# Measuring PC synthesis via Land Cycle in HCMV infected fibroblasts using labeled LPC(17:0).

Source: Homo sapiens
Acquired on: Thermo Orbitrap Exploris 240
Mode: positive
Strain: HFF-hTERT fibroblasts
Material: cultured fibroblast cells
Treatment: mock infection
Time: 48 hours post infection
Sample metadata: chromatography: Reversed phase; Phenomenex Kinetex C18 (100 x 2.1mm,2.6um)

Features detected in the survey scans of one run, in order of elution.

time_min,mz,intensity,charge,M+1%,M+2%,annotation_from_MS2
2.31,657.074,2.8e6,1,35,34,
2.31,1233.201,1.9e6,1,76,60,
2.33,638.187,1.5e7,-,-,-,
2.33,444.165,8.4e5,-,-,-,
2.33,617.466,8.4e5,-,-,-,
2.34,594.160,3.3e8,1,33,7,
2.34,678.254,6.2e6,1,40,-,
2.34,903.268,1.5e6,-,-,-,
2.34,640.193,1.4e6,-,-,-,
2.34,682.213,1.1e6,-,-,-,
2.35,1175.242,1.1e7,1,66,27,
2.35,984.203,4.5e6,1,34,10,
2.35,615.090,2.2e6,1,37,-,
2.35,674.505,1.7e6,1,42,-,
2.35,664.239,9.2e5,1,68,-,
2.35,307.248,7.7e5,-,-,-,
2.36,577.134,7.7e7,1,33,7,
2.36,1170.286,1.1e7,1,58,26,
2.36,616.463,2.2e6,-,-,-,C30H66NO11+
2.36,622.162,1.7e6,-,-,-,
2.36,1219.269,1.0e6,1,73,-,
2.37,601.121,2.8e6,1,19,-,
2.40,667.103,8.3e5,-,-,-,
2.57,661.087,9.2e5,1,35,-,
2.61,835.184,1.7e6,1,49,-,
2.61,832.236,1.2e6,-,-,-,
2.62,830.229,8.4e6,-,-,-,
2.70,831.232,4.0e6,-,-,-,
2.70,732.547,9.2e5,-,-,-,
2.81,636.207,9.6e5,1,39,-,
3.11,1022.271,1.7e6,1,60,23,
3.12,361.222,9.4e5,1,21,3,
3.20,636.208,7.5e5,1,35,12,
3.62,786.203,1.1e7,1,45,12,
3.62,791.158,4.1e6,1,45,14,
3.85,280.263,8.2e5,-,-,-,C18H34NO+
4.17,978.245,7.8e6,1,56,18,
4.17,983.200,3.5e6,1,54,19,
4.28,1175.242,1.6e6,1,66,25,
4.31,1170.287,5.3e6,1,65,26,
4.39,228.232,1.2e6,-,-,-,
4.48,315.174,1.2e6,-,-,-,
4.49,273.091,7.6e5,1,21,-,
4.52,496.340,1.6e6,-,-,-,LPC 16:0; C24H50NO7P [M+H]+
4.56,1362.330,1.3e6,1,82,38,
4.68,522.355,1.9e6,1,31,6,C26H53NO7P+
4.68,269.099,1.3e6,1,18,5,
4.71,242.248,1.2e6,1,16,-,
4.87,515.387,7.5e6,1,27,-,
4.91,510.355,1.5e6,1,30,-,
4.94,650.439,1.2e6,1,37,9,
5.04,676.455,8.5e5,1,45,-,
5.06,256.263,6.1e7,1,18,1,
5.07,278.245,1.9e6,1,21,-,
5.07,511.520,1.7e6,1,40,7,
5.17,353.266,4.8e6,1,20,3,
5.17,524.371,1.7e6,1,30,7,LPC 18:0; C26H54NO7P [M+H]+
5.18,313.274,3.9e6,1,20,2,
5.18,331.284,2.0e6,1,21,3,
5.18,530.441,1.7e6,1,32,6,
5.18,614.535,9.5e5,1,44,9,
5.19,369.300,9.6e5,1,25,4,C22H41O4+
5.21,282.279,4.5e6,-,-,-,
5.24,270.279,5.8e6,1,18,2,
5.24,283.282,9.0e5,-,-,-,
5.50,650.439,8.3e5,1,42,10,
5.55,339.287,1.0e6,1,21,-,
5.58,284.295,8.4e7,1,19,2,
5.58,567.582,2.9e6,1,37,6,
5.58,306.277,2.4e6,1,20,-,
5.58,676.455,8.2e5,1,35,-,
5.64,407.294,2.1e6,1,23,-,
5.64,267.268,1.5e6,1,22,-,C18H35O+
5.64,365.303,8.1e5,1,22,-,
5.65,341.305,3.1e7,1,23,3,
5.65,381.298,3.1e7,1,23,3,
5.65,359.316,2.6e7,1,23,3,
5.65,739.606,7.7e6,1,46,12,
5.65,742.637,4.4e6,1,45,13,
5.65,826.730,4.0e6,1,55,16,
5.65,376.342,3.8e6,1,25,-,
5.65,402.338,3.6e6,1,25,3,
5.65,747.592,2.5e6,1,51,11,
5.65,285.279,1.8e6,1,25,-,
5.65,765.602,1.4e6,1,38,11,
5.65,741.640,1.1e6,-,-,-,
5.65,425.304,1.1e6,1,20,-,
5.65,825.734,9.8e5,-,-,-,
5.65,385.312,8.3e5,1,23,-,
5.65,767.635,8.0e5,1,63,-,
5.66,460.436,2.0e6,1,29,9,
5.66,401.342,1.0e6,-,-,-,
5.66,812.714,8.1e5,1,59,19,
5.66,416.354,7.6e5,1,23,-,
5.67,486.432,9.0e5,1,31,-,
5.73,825.678,1.3e6,1,50,15,
5.76,353.303,1.5e6,1,20,2,
5.79,401.341,3.6e6,1,29,5,
5.79,883.719,1.3e6,1,50,15,
5.79,423.323,7.8e5,1,33,-,
